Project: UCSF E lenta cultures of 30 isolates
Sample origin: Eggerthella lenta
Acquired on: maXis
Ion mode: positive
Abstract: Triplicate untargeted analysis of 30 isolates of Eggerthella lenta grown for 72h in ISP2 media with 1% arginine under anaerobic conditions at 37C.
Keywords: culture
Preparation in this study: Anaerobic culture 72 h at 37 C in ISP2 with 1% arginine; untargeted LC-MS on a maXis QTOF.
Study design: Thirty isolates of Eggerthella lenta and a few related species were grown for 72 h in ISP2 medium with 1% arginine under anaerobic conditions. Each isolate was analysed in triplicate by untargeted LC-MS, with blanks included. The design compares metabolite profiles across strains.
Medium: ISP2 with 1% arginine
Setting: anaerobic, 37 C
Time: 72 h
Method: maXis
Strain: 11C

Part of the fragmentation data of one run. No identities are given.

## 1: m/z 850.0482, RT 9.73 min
{121.1004, 6}
{123.0425, 5}
{197.0757, 7}
{227.9268, 8}
{228.9108, 6}
{245.9375, 6}
{299.9270, 6}
{675.9811, 9}
{808.0007, 100}
{809.0061, 19}

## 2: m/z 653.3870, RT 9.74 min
{97.0648, 10}
{99.0460, 5}
{123.0782, 5}
{195.1018, 6}
{209.0748, 3}
{237.1127, 4}
{297.1335, 6}
{329.1696, 3}
{345.1503, 5}
{653.3888, 100}

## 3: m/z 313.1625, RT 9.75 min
{95.0859, 49}
{97.0644, 100}
{115.0762, 52}
{121.1006, 54}
{123.0825, 98}
{137.0587, 61}
{137.0970, 45}
{139.0721, 62}
{181.0867, 82}
{239.1309, 46}

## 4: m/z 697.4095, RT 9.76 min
{97.0661, 8}
{109.0692, 9}
{123.0401, 12}
{140.9709, 5}
{209.0839, 6}
{221.1130, 7}
{251.1280, 8}
{381.1965, 5}
{695.5309, 5}
{697.4126, 100}

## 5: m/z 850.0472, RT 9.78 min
{101.0620, 6}
{197.0780, 14}
{227.9257, 7}
{236.9661, 6}
{425.2175, 5}
{563.9607, 9}
{675.9795, 9}
{695.9888, 5}
{807.9985, 100}
{809.0094, 25}

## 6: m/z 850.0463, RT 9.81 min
{113.0622, 6}
{175.9921, 6}
{186.0312, 5}
{227.9278, 10}
{429.2056, 6}
{675.9755, 11}
{808.0021, 100}
{809.0121, 17}
{810.0476, 6}
{850.0501, 8}

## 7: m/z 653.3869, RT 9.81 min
{113.0572, 8}
{123.0410, 7}
{123.0810, 9}
{123.1171, 9}
{139.0759, 7}
{195.0932, 6}
{209.0795, 6}
{295.1608, 6}
{651.3391, 7}
{653.3868, 100}

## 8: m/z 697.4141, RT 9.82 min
{95.0862, 6}
{123.0416, 18}
{185.0026, 6}
{195.0968, 5}
{215.0204, 6}
{313.1656, 6}
{355.1802, 6}
{387.2041, 8}
{695.3336, 8}
{697.4140, 100}

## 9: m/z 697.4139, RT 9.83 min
{97.0659, 7}
{123.0818, 14}
{183.0592, 9}
{197.0846, 12}
{209.0762, 11}
{382.4053, 10}
{397.1841, 7}
{695.3483, 8}
{695.5008, 7}
{697.4120, 100}

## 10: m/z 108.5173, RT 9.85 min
{79.0195, 100}
{79.0555, 87}
{80.0540, 55}
{81.0684, 42}

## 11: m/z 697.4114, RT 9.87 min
{115.0758, 5}
{179.1025, 5}
{181.0828, 6}
{251.0894, 5}
{267.1261, 5}
{345.2835, 5}
{427.2151, 8}
{437.2265, 6}
{694.6103, 5}
{697.4128, 100}

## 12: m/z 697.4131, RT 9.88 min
{81.0702, 6}
{121.0968, 8}
{123.0425, 6}
{177.1150, 6}
{181.0856, 12}
{251.0905, 9}
{267.1175, 7}
{271.1120, 7}
{695.3423, 7}
{697.4116, 100}

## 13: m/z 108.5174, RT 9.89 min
{79.0533, 74}
{96.0076, 100}

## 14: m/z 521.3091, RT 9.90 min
{97.0654, 14}
{99.0416, 7}
{105.0720, 8}
{121.0620, 7}
{125.0600, 8}
{136.0504, 6}
{164.0777, 7}
{169.0219, 7}
{519.2906, 10}
{521.3082, 100}

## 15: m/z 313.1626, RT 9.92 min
{97.0640, 34}
{99.0434, 36}
{123.0810, 27}
{123.1160, 28}
{135.1162, 34}
{137.0562, 33}
{237.1133, 29}
{255.1225, 36}
{311.1528, 30}
{313.1671, 100}

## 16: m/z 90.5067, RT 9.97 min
{78.9983, 27}
{83.9966, 10}
{88.0035, 100}
{89.0011, 8}

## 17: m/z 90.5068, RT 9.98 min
{78.9983, 58}
{83.9969, 19}
{88.0039, 100}

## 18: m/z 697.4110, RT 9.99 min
{99.0457, 8}
{123.0414, 15}
{123.1150, 8}
{137.0560, 9}
{153.0885, 10}
{179.0654, 9}
{205.1039, 9}
{351.1815, 13}
{695.3511, 16}
{697.4156, 100}

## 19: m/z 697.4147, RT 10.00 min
{97.0633, 8}
{123.0426, 7}
{137.0595, 8}
{179.0669, 7}
{195.1007, 8}
{237.1238, 7}
{271.1096, 7}
{391.1953, 6}
{695.3459, 13}
{697.4101, 100}

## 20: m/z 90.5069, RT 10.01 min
{78.9972, 16}
{83.9964, 27}
{84.9440, 9}
{87.0055, 5}
{88.0046, 100}
{89.0023, 28}

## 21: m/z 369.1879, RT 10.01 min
{123.0408, 78}
{123.0845, 47}
{137.0598, 80}
{179.0680, 36}
{197.0817, 48}
{237.1122, 66}
{253.1028, 36}
{295.1567, 36}
{367.1739, 83}
{369.1925, 100}

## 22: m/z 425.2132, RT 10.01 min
{85.0998, 29}
{97.0662, 28}
{107.0876, 33}
{123.0400, 100}
{165.0532, 29}
{179.1048, 27}
{223.0957, 49}
{237.1129, 48}
{277.1425, 23}
{295.1477, 23}
